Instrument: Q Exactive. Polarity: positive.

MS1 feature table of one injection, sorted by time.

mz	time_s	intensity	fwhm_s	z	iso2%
320.904	1108	3.3e5	31	-	-
889.746	1108	3.2e5	16	-	-
509.850	1108	2.9e5	29	-	-
466.842	1108	2.7e5	23	-	-
466.887	1108	2.4e5	17	-	-
804.727	1108	2.3e5	19	-	-
972.720	1108	2.0e5	23	-	-
550.869	1108	1.9e5	17	-	-
528.888	1108	1.9e5	23	-	-
275.032	1108	1.8e5	31	-	-
75.200	1108	1.7e5	19	-	-
70.754	1108	1.6e5	16	-	-
896.285	1108	1.6e5	17	-	-
731.759	1108	1.4e5	15	-	-
77.642	1108	1.4e5	10	-	-
421.870	1108	1.4e5	20	-	-
85.219	1108	8.0e4	20	-	-
89.416	1108	8.0e4	22	-	-
612.836	1109	4.7e5	23	-	-
729.792	1109	4.3e5	28	-	-
645.810	1109	4.2e5	22	-	-
297.921	1109	4.2e5	28	-	-
976.666	1109	3.9e5	15	-	-
84.963	1109	3.6e5	17	-	-
991.760	1109	3.3e5	19	-	-
209.973	1109	3.3e5	28	-	-
751.773	1109	3.2e5	22	-	-
709.782	1109	3.0e5	17	-	-
519.838	1109	3.0e5	23	-	-
897.757	1109	2.8e5	16	-	-
939.750	1109	2.8e5	20	-	-
888.741	1109	2.6e5	17	-	-
824.765	1109	2.3e5	25	-	-
638.796	1109	2.3e5	19	-	-
381.903	1109	2.3e5	26	-	-
250.949	1109	2.0e5	28	-	-
677.310	1109	1.7e5	9	-	-
907.276	1109	1.4e5	12	-	-
75.199	1109	9.2e4	26	-	-
979.767	1111	4.7e5	12	-	-
848.719	1111	4.4e5	22	-	-
813.774	1111	3.2e5	26	-	-
771.782	1111	3.2e5	29	-	-
970.748	1111	3.1e5	7	-	-
488.842	1111	2.9e5	26	-	-
770.311	1111	2.6e5	15	-	-
781.303	1111	2.3e5	16	-	-
835.757	1111	1.9e5	20	-	-
697.321	1111	1.8e5	20	-	-
292.876	1111	1.8e5	23	-	-
941.720	1111	1.7e5	12	-	-
815.747	1111	1.7e5	25	-	-
981.739	1111	1.6e5	16	-	-
616.814	1111	1.4e5	28	-	-
634.819	1112	4.7e5	23	-	-
601.847	1112	4.7e5	25	-	-
667.792	1112	4.6e5	22	-	-
625.787	1112	4.0e5	28	-	-
603.819	1112	4.0e5	17	-	-
561.828	1112	3.7e5	23	-	-
802.782	1112	3.6e5	23	-	-
656.802	1112	3.4e5	20	-	-
499.827	1112	3.3e5	23	-	-
128.963	1112	3.2e5	10	-	-
740.782	1112	3.2e5	16	-	-
711.755	1112	3.1e5	22	-	-
637.795	1112	3.0e5	20	-	-
234.077	1112	2.7e5	42	-	-
583.811	1112	2.6e5	23	-	-
234.823	1112	2.5e5	26	-	-
105.042	1112	2.1e5	23	-	-
655.330	1112	2.1e5	26	-	-
398.885	1112	1.8e5	28	-	-
212.033	1112	1.8e5	31	-	-
801.311	1112	1.7e5	7	-	-
234.898	1112	1.6e5	22	-	-
700.766	1112	1.5e5	22	-	-
728.321	1112	1.5e5	32	-	-
666.822	1112	1.4e5	13	-	-
248.931	1112	1.4e5	31	-	-
843.302	1112	1.4e5	12	-	-
77.641	1112	7.7e4	26	-	-
926.784	1114	4.4e5	10	-	-
959.757	1114	4.3e5	19	-	-
886.764	1114	4.0e5	23	-	-
129.138	1114	3.7e5	19	-	-
539.847	1114	3.5e5	22	-	-
678.769	1114	3.2e5	23	-	-
946.792	1114	3.2e5	19	-	-
128.969	1114	2.5e5	16	-	-
793.765	1114	2.2e5	7	-	-
994.702	1114	2.2e5	22	-	-
510.851	1114	2.0e5	26	-	-
102.974	1114	1.8e5	9	-	-
73.196	1114	1.6e5	15	-	-
79.647	1114	1.5e5	10	-	-
908.746	1114	1.5e5	17	-	-
435.855	1114	1.5e5	16	-	-
104.008	1114	1.4e5	41	-	-
77.643	1114	1.3e5	12	-	-
356.913	1114	1.3e5	31	-	-
382.904	1114	1.3e5	17	-	-
72.757	1114	1.3e5	25	-	-
644.339	1114	1.3e5	13	-	-
88.978	1114	1.2e5	15	-	-
98.310	1114	1.2e5	6	-	-
422.884	1114	1.1e5	22	-	-
100.752	1114	1.1e5	19	-	-
170.950	1115	3.3e5	35	-	-
106.972	1115	3.3e5	29	-	-
168.953	1115	2.8e5	19	-	-
234.902	1115	2.2e5	23	-	-
72.758	1115	2.0e5	28	-	-
298.922	1115	1.8e5	31	-	-
70.315	1115	1.7e5	15	-	-
827.742	1115	1.6e5	17	-	-
844.724	1115	1.6e5	13	-	-
275.028	1115	1.5e5	19	-	-
125.071	1115	1.5e5	91	-	-
606.295	1115	1.5e5	10	-	-
70.315	1115	1.5e5	26	-	-
169.949	1117	4.6e5	32	-	-
739.312	1117	2.6e5	22	-	-
226.904	1117	1.4e5	12	-	-
199.180	1117	1.2e5	91	-	-
128.980	1117	1.1e5	12	-	-
91.420	1117	6.6e4	10	-	-
128.800	1119	1.8e5	32	-	-
128.995	1119	1.3e5	16	-	-
273.167	1119	8.8e4	18	-	-
90.091	1119	8.4e4	76	-	-
666.321	1121	1.1e5	10	-	-
123.055	1122	1.0e5	59	-	-
142.967	1122	9.9e4	20	-	-
224.128	1122	9.6e4	80	-	-
226.936	1124	1.1e5	19	-	-
341.047	1124	5.9e4	9	-	-
128.939	1125	1.4e5	16	-	-
234.820	1125	1.2e5	10	-	-
286.928	1127	9.2e4	12	-	-
111.055	1127	5.9e4	25	-	-
140.972	1128	2.1e5	27	-	-
170.096	1128	1.1e5	80	-	-
88.112	1128	6.0e4	75	-	-
114.091	1128	5.8e4	63	-	-
180.964	1130	1.4e5	55	-	-
186.944	1130	1.4e5	24	-	-
420.318	1130	1.1e5	83	-	-
103.955	1130	6.6e4	66	-	-
75.055	1130	6.1e4	81	-	-
203.223	1130	5.3e4	38	-	-
331.002	1130	4.3e4	74	-	-
235.012	1131	7.2e4	9	-	-
163.071	1131	6.6e4	46	-	-
163.133	1131	6.4e4	77	-	-
74.096	1133	6.5e4	84	-	-
165.113	1134	4.5e4	20	-	-
648.821	1136	8.8e4	11	-	-
102.128	1136	6.4e4	18	-	-
420.332	1136	5.2e4	69	-	-
230.140	1136	4.9e4	72	-	-
900.766	1136	4.9e4	11	-	-
138.091	1136	4.8e4	68	-	-
626.838	1136	4.8e4	12	-	-
425.286	1136	4.7e4	9	-	-
537.166	1136	4.0e4	45	-	-
122.006	1136	4.0e4	15	-	-
166.098	1136	3.9e4	57	-	-
440.838	1137	2.1e5	14	-	-
480.856	1137	2.0e5	12	-	-
327.008	1137	1.1e5	84	-	-
692.783	1137	8.9e4	9	-	-
608.777	1137	8.5e4	12	-	-
714.766	1137	8.4e4	11	-	-
754.782	1137	7.1e4	8	-	-
144.921	1137	6.6e4	14	-	-
436.840	1137	6.0e4	9	-	-
798.748	1137	4.8e4	6	-	-
736.747	1137	4.6e4	9	-	-
922.749	1137	4.5e4	9	-	-
780.711	1137	3.9e4	8	-	-
462.820	1139	3.4e5	11	-	-
502.812	1139	2.1e5	12	-	-
568.784	1139	1.9e5	11	-	-
524.820	1139	1.0e5	11	-	-
330.876	1139	1.0e5	15	-	-
630.784	1139	8.7e4	12	-	-
608.803	1139	8.1e4	11	-	-
546.803	1139	7.9e4	12	-	-
674.746	1139	7.1e4	12	-	-
652.766	1139	7.1e4	9	-	-
732.801	1139	6.3e4	9	-	-
313.143	1139	4.8e4	72	-	-
418.856	1140	2.5e5	14	-	-
268.902	1140	1.9e5	12	-	-
542.857	1140	1.5e5	12	-	-
502.838	1140	1.5e5	12	-	-
396.874	1140	1.4e5	12	-	-
586.821	1140	1.1e5	9	-	-
670.803	1140	1.1e5	11	-	-
